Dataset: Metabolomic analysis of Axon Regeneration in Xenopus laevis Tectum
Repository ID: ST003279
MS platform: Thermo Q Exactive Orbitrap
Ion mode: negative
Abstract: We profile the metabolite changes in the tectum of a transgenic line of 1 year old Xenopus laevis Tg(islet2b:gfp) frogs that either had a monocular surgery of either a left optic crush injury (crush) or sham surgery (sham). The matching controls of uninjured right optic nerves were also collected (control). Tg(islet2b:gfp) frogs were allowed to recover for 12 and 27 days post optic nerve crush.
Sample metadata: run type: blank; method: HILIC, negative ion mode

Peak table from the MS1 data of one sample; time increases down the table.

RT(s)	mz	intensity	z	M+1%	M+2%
550	172.830	2.2e3	-	-	-
550	128.877	2.2e3	-	-	-
550	203.947	2.2e3	-	-	-
550	130.983	2.2e3	-	-	-
550	326.904	2.2e3	-	-	-
550	136.861	2.1e3	-	-	-
550	150.946	2.0e3	-	-	-
550	159.844	1.9e3	-	-	-
550	228.903	1.8e3	-	-	-
550	256.050	1.6e3	-	-	-
550	168.875	1.6e3	-	-	-
550	218.963	1.6e3	-	-	-
550	284.925	1.5e3	-	-	-
550	188.933	1.5e3	-	-	-
550	228.963	1.3e3	-	-	-
550	174.991	1.2e3	-	-	-
550	145.941	1.1e3	-	-	-
550	118.930	1.0e3	-	-	-
550	121.943	1.0e3	-	-	-
550	186.103	9.9e2	-	-	-
550	150.941	8.9e2	-	-	-
550	232.915	8.8e2	-	-	-
550	249.942	8.0e2	-	-	-
550	140.917	7.7e2	-	-	-
550	209.934	7.5e2	-	-	-
550	148.006	7.2e2	-	-	-
552	789.522	7.7e2	-	-	-
555	105.018	1.1e4	-	-	-
555	82.953	4.3e3	-	-	-
556	205.839	9.5e2	-	-	-
556	87.726	5.6e2	-	-	-
560	82.971	2.1e4	-	-	-
560	190.928	2.1e4	-	-	-
560	170.870	2.0e4	-	-	-
560	102.956	2.0e4	-	-	-
560	132.867	1.8e4	-	-	-
560	248.961	1.3e4	-	-	-
560	92.006	1.3e4	-	-	-
560	172.867	1.2e4	-	-	-
560	134.864	1.1e4	-	-	-
560	158.846	1.0e4	-	-	-
560	82.953	1.0e4	-	-	-
560	128.959	8.7e3	-	-	-
560	170.944	8.5e3	-	-	-
560	172.993	8.1e3	-	-	-
560	226.966	8.1e3	1	12	-
560	134.865	7.7e3	-	-	-
560	204.944	7.5e3	-	-	-
560	119.034	6.9e3	-	-	-
560	258.916	6.2e3	-	-	-
560	218.093	6.1e3	1	16	-
560	104.953	6.0e3	-	-	-
560	92.927	5.9e3	-	-	-
560	93.007	5.5e3	-	-	-
560	316.948	5.3e3	-	-	-
560	166.832	5.3e3	-	-	-
560	238.932	4.7e3	-	-	-
560	136.862	4.4e3	-	-	-
560	235.084	4.0e3	-	-	-
560	161.842	3.8e3	-	-	-
560	421.227	3.7e3	-	-	-
560	113.988	3.6e3	-	-	-
560	94.924	3.4e3	-	-	-
560	84.950	3.2e3	-	-	-
560	248.887	3.2e3	-	-	-
560	194.988	3.1e3	-	-	-
560	107.993	3.0e3	-	-	-
560	242.944	3.0e3	-	-	-
560	159.979	3.0e3	-	-	-
560	140.985	2.9e3	-	-	-
560	240.982	2.9e3	-	-	-
560	146.938	2.9e3	-	-	-
560	196.947	2.8e3	-	-	-
560	172.941	2.7e3	-	-	-
560	182.896	2.6e3	-	-	-
560	126.880	2.6e3	-	-	-
560	187.860	2.5e3	-	-	-
560	294.954	2.5e3	-	-	-
560	186.883	2.5e3	-	-	-
560	94.989	2.4e3	-	-	-
560	194.915	2.4e3	-	-	-
560	257.919	2.3e3	-	-	-
560	105.959	2.2e3	-	-	-
560	136.861	2.2e3	-	-	-
560	326.904	2.1e3	-	-	-
560	264.935	2.0e3	-	-	-
560	174.864	2.0e3	-	-	-
560	96.959	2.0e3	-	-	-
560	168.836	1.9e3	-	-	-
560	130.956	1.8e3	-	-	-
560	171.870	1.8e3	-	-	-
560	244.985	1.7e3	-	-	-
560	316.875	1.7e3	-	-	-
560	344.979	1.7e3	-	-	-
560	272.932	1.6e3	-	-	-
560	332.922	1.6e3	-	-	-
560	306.919	1.6e3	-	-	-
560	218.963	1.5e3	-	-	-
560	114.989	1.4e3	-	-	-
560	214.135	1.4e3	-	-	-
560	228.994	1.1e3	-	-	-
560	308.969	1.1e3	-	-	-
560	144.991	1.1e3	-	-	-
560	340.919	8.1e2	-	-	-
560	206.944	7.9e2	-	-	-
560	250.884	7.6e2	-	-	-
561	174.955	7.1e3	-	-	-
561	158.990	3.1e3	-	-	-
561	170.833	2.9e3	-	-	-
561	146.965	8.7e2	-	-	-
561	159.981	8.3e2	-	-	-
561	87.728	6.7e2	-	-	-
561	68.994	6.4e2	-	-	-
566	102.956	8.6e3	-	-	-
567	105.018	1.4e4	-	-	-
567	82.953	4.6e3	-	-	-
567	212.979	1.8e3	-	-	-
567	87.730	1.2e3	-	-	-
567	789.538	9.7e2	-	-	-
574	132.867	6.5e3	-	-	-
574	170.870	6.4e3	-	-	-
574	134.864	3.9e3	-	-	-
574	316.948	3.1e3	-	-	-
574	91.876	4.9e2	-	-	-
575	180.972	1.1e4	-	-	-
575	92.006	6.7e3	-	-	-
575	93.007	2.7e3	-	-	-
577	87.725	6.3e2	-	-	-
582	128.959	5.8e3	-	-	-
582	210.061	4.3e3	-	-	-
582	172.994	4.0e3	-	-	-
582	194.988	3.3e3	-	-	-
582	235.084	2.5e3	-	-	-
582	330.964	2.4e3	-	-	-
582	264.935	1.9e3	-	-	-
582	210.931	1.8e3	-	-	-
582	231.932	5.5e2	-	-	-
583	180.972	2.2e4	-	-	-
583	174.955	1.7e4	-	-	-
583	132.867	1.4e4	-	-	-
583	190.928	1.3e4	-	-	-
583	208.064	1.2e4	-	-	-
583	248.961	1.1e4	-	-	-
583	158.978	1.1e4	-	-	-
583	127.000	8.2e3	-	-	-
583	204.944	6.2e3	-	-	-
583	119.034	5.6e3	-	-	-
583	208.934	5.2e3	-	-	-
583	180.899	5.1e3	-	-	-
583	170.944	4.7e3	-	-	-
583	316.948	4.6e3	-	-	-
583	226.966	3.3e3	-	-	-
583	238.932	2.9e3	-	-	-
583	262.976	2.7e3	-	-	-
583	140.985	2.5e3	-	-	-
583	113.988	2.3e3	-	-	-
583	384.936	1.6e3	-	-	-
583	129.975	1.6e3	-	-	-
583	228.903	1.1e3	-	-	-
583	87.726	7.5e2	-	-	-
585	80.974	9.9e3	-	-	-
589	105.018	1.8e4	-	-	-
589	180.972	1.6e4	-	-	-
589	188.971	6.6e3	-	-	-
589	82.953	3.8e3	-	-	-
589	218.093	3.7e3	-	-	-
589	194.988	2.7e3	-	-	-
589	228.994	4.1e2	-	-	-
593	82.971	1.2e4	-	-	-
593	102.956	8.9e3	-	-	-
593	92.006	8.4e3	-	-	-
593	93.007	5.6e3	-	-	-
593	137.008	8.6e2	-	-	-
593	200.119	5.9e2	-	-	-
593	170.872	4.1e2	-	-	-
594	119.034	6.0e3	-	-	-
596	208.064	1.2e4	-	-	-
596	421.227	5.9e3	-	-	-
596	192.928	1.7e3	-	-	-
596	218.960	1.3e3	-	-	-
596	91.876	4.9e2	-	-	-
599	126.880	1.6e3	-	-	-
600	384.936	1.2e3	-	-	-
600	789.563	8.9e2	-	-	-
600	70.579	2.3e2	-	-	-
605	170.870	2.0e4	-	-	-
605	208.064	1.5e4	1	12	31
605	132.867	1.4e4	-	-	-
605	172.867	1.1e4	-	-	-
605	188.971	1.1e4	-	-	-
605	204.944	1.1e4	-	-	-
605	134.864	1.0e4	-	-	-
605	158.846	8.9e3	-	-	-
605	180.899	7.9e3	-	-	-
605	105.018	6.8e3	-	-	-
605	242.944	6.5e3	-	-	-
605	421.227	6.3e3	1	18	-
605	258.916	5.7e3	-	-	-
605	189.931	4.9e3	-	-	-
605	128.959	4.1e3	-	-	-
605	136.862	4.0e3	-	-	-
605	166.832	4.0e3	-	-	-
605	163.839	4.0e3	-	-	-
605	170.944	3.8e3	-	-	-
605	146.938	3.7e3	-	-	-
605	235.084	3.6e3	-	-	-
605	186.883	3.2e3	-	-	-
605	182.896	2.8e3	-	-	-
605	194.915	2.6e3	-	-	-
605	248.887	2.4e3	-	-	-
605	166.924	2.3e3	-	-	-
605	194.988	2.0e3	-	-	-
605	203.947	2.0e3	-	-	-
605	179.902	1.9e3	-	-	-
605	128.877	1.9e3	-	-	-
605	140.985	1.8e3	-	-	-
605	187.860	1.6e3	-	-	-
605	324.947	1.5e3	-	-	-
605	136.909	1.5e3	-	-	-
605	214.135	1.2e3	-	-	-
605	82.970	1.2e3	-	-	-
605	171.870	1.1e3	-	-	-
605	231.932	1.0e3	-	-	-
605	189.858	1.0e3	-	-	-
605	340.919	8.5e2	-	-	-
605	208.940	8.0e2	-	-	-
605	87.729	7.1e2	-	-	-
605	87.728	5.5e2	-	-	-
605	87.728	5.3e2	-	-	-
606	92.006	1.2e4	-	-	-
606	119.034	8.0e3	-	-	-
606	104.953	2.9e3	-	-	-
606	334.902	8.5e2	-	-	-
608	789.578	7.4e2	-	-	-
611	87.728	7.2e2	-	-	-
613	110.304	2.5e2	-	-	-
617	132.867	5.2e3	-	-	-
620	180.972	9.9e3	-	-	-
620	134.864	4.5e3	-	-	-
620	158.978	3.9e3	-	-	-
620	310.931	1.4e3	-	-	-
620	257.919	6.6e2	-	-	-
620	116.971	3.5e2	-	-	-
622	188.971	1.3e4	-	-	-
622	82.971	1.2e4	-	-	-
622	132.867	9.7e3	-	-	-
622	242.944	7.1e3	-	-	-
622	170.870	6.9e3	-	-	-
622	248.961	5.9e3	-	-	-
622	127.000	5.8e3	-	-	-
622	164.927	5.4e3	-	-	-
622	82.953	5.0e3	-	-	-
622	172.867	4.9e3	-	-	-
622	218.093	4.3e3	-	-	-
622	204.944	4.1e3	-	-	-
622	180.899	3.5e3	-	-	-
622	256.959	3.3e3	-	-	-
622	158.990	2.7e3	-	-	-
622	107.993	2.6e3	-	-	-
622	136.862	2.5e3	-	-	-
622	189.931	2.4e3	-	-	-
622	208.934	2.3e3	-	-	-
622	94.989	2.1e3	-	-	-
622	170.833	1.6e3	-	-	-
622	84.950	1.6e3	-	-	-
622	262.976	1.6e3	-	-	-
622	168.836	1.5e3	-	-	-
622	344.979	1.4e3	-	-	-
622	244.985	1.3e3	-	-	-
622	129.975	1.2e3	-	-	-
622	238.932	1.1e3	-	-	-
622	272.932	1.0e3	-	-	-
622	304.914	9.7e2	-	-	-
622	172.941	8.6e2	-	-	-
622	334.902	8.4e2	-	-	-
622	214.135	8.3e2	-	-	-
622	87.731	7.9e2	-	-	-
622	144.991	6.6e2	-	-	-
622	993.088	5.4e2	-	-	-
622	162.982	5.2e2	-	-	-
622	142.974	3.6e2	-	-	-
623	208.064	1.4e4	1	11	31
623	102.956	6.6e3	-	-	-
623	119.034	6.2e3	-	-	-
623	235.084	2.9e3	-	-	-
623	194.988	2.3e3	-	-	-
623	196.947	1.4e3	-	-	-
623	119.946	1.2e3	-	-	-
623	179.902	1.1e3	-	-	-
623	325.185	7.9e2	-	-	-
625	286.081	8.1e2	-	-	-
627	87.733	4.8e2	-	-	-
627	68.994	4.2e2	-	-	-
630	87.732	1.1e3	-	-	-
631	105.018	8.8e3	-	-	-
631	132.867	6.7e3	-	-	-
631	127.000	5.9e3	-	-	-
631	119.034	4.9e3	-	-	-
637	180.972	1.4e4	-	-	-
637	184.886	5.1e3	-	-	-
637	91.876	6.2e2	-	-	-
639	87.726	9.0e2	-	-	-
639	87.723	5.4e2	-	-	-
642	190.928	1.8e4	-	-	-
642	188.971	1.7e4	-	-	-
642	132.867	1.7e4	-	-	-
642	208.064	1.6e4	-	-	-
642	421.227	1.1e4	1	20	-
642	127.000	9.9e3	-	-	-
642	119.034	8.1e3	-	-	-
642	158.846	7.2e3	-	-	-
642	248.961	6.5e3	-	-	-
642	164.927	6.4e3	-	-	-
642	158.978	4.3e3	-	-	-
642	258.916	4.3e3	-	-	-
642	262.976	2.2e3	-	-	-
642	194.988	2.2e3	-	-	-
642	87.722	3.8e2	-	-	-
644	105.018	2.0e4	-	-	-
644	80.974	1.2e4	-	-	-
644	102.956	3.4e3	-	-	-
650	87.727	7.3e2	-	-	-
651	180.972	1.8e4	-	-	-
651	132.867	1.6e4	-	-	-
651	190.928	1.6e4	-	-	-
651	421.227	9.6e3	1	21	-
651	248.961	7.6e3	-	-	-
651	210.061	6.5e3	-	-	-
651	256.959	5.7e3	-	-	-
651	262.976	2.6e3	-	-	-
651	264.935	1.2e3	-	-	-
651	384.936	8.3e2	-	-	-
656	188.971	1.9e4	-	-	-
656	119.034	1.1e4	-	-	-
656	82.953	6.2e3	-	-	-
656	128.959	6.0e3	-	-	-
656	180.899	5.7e3	-	-	-
656	218.093	5.0e3	-	-	-
656	136.862	4.3e3	-	-	-
656	202.987	4.1e3	-	-	-
656	170.944	3.9e3	-	-	-
656	140.985	3.4e3	-	-	-
656	194.988	3.1e3	-	-	-
656	186.883	3.1e3	-	-	-
656	178.942	2.4e3	-	-	-
656	136.861	2.0e3	-	-	-
656	166.924	1.9e3	-	-	-
656	209.068	1.9e3	-	-	-
656	130.956	1.6e3	-	-	-
656	311.169	1.5e3	-	-	-
656	218.963	1.5e3	-	-	-
656	137.008	1.4e3	-	-	-
656	238.932	1.4e3	-	-	-
656	339.233	1.3e3	-	-	-
656	116.971	8.1e2	-	-	-
656	249.942	7.1e2	-	-	-
656	222.080	5.6e2	-	-	-
657	235.084	3.9e3	-	-	-
657	158.990	2.2e3	-	-	-
659	82.971	2.1e4	-	-	-
659	102.956	1.4e4	-	-	-
659	242.944	8.1e3	-	-	-
659	107.993	3.6e3	-	-	-
659	96.959	2.1e3	-	-	-
659	270.975	1.9e3	-	-	-
659	75.007	1.4e3	-	-	-
659	196.947	1.3e3	-	-	-
659	160.915	7.0e2	-	-	-
662	87.723	5.7e2	-	-	-
664	635.416	3.8e2	-	-	-
667	789.553	8.6e2	-	-	-
668	188.971	1.1e4	-	-	-
668	190.928	8.9e3	-	-	-
668	248.961	4.7e3	-	-	-
668	128.959	4.2e3	-	-	-
668	105.959	3.5e3	-	-	-
671	993.010	4.9e2	-	-	-
673	132.867	3.7e3	-	-	-
676	87.731	7.4e2	-	-	-
682	180.972	2.1e4	-	-	-
682	134.864	2.1e4	-	-	-
682	208.934	1.8e4	-	-	-
682	127.000	1.7e4	-	-	-
682	119.034	1.5e4	-	-	-
682	190.928	1.3e4	-	-	-
682	421.227	1.0e4	-	-	-
682	210.061	9.3e3	-	-	-
682	248.961	8.9e3	-	-	-
682	136.862	8.5e3	-	-	-
682	128.959	8.0e3	-	-	-
682	242.944	7.9e3	-	-	-
682	105.959	6.8e3	-	-	-
682	180.899	5.6e3	-	-	-
682	218.093	5.3e3	-	-	-
682	170.833	4.2e3	-	-	-
682	194.988	4.1e3	-	-	-
682	168.836	4.0e3	-	-	-
682	102.956	3.5e3	-	-	-
682	136.861	2.7e3	-	-	-
682	316.948	2.6e3	-	-	-
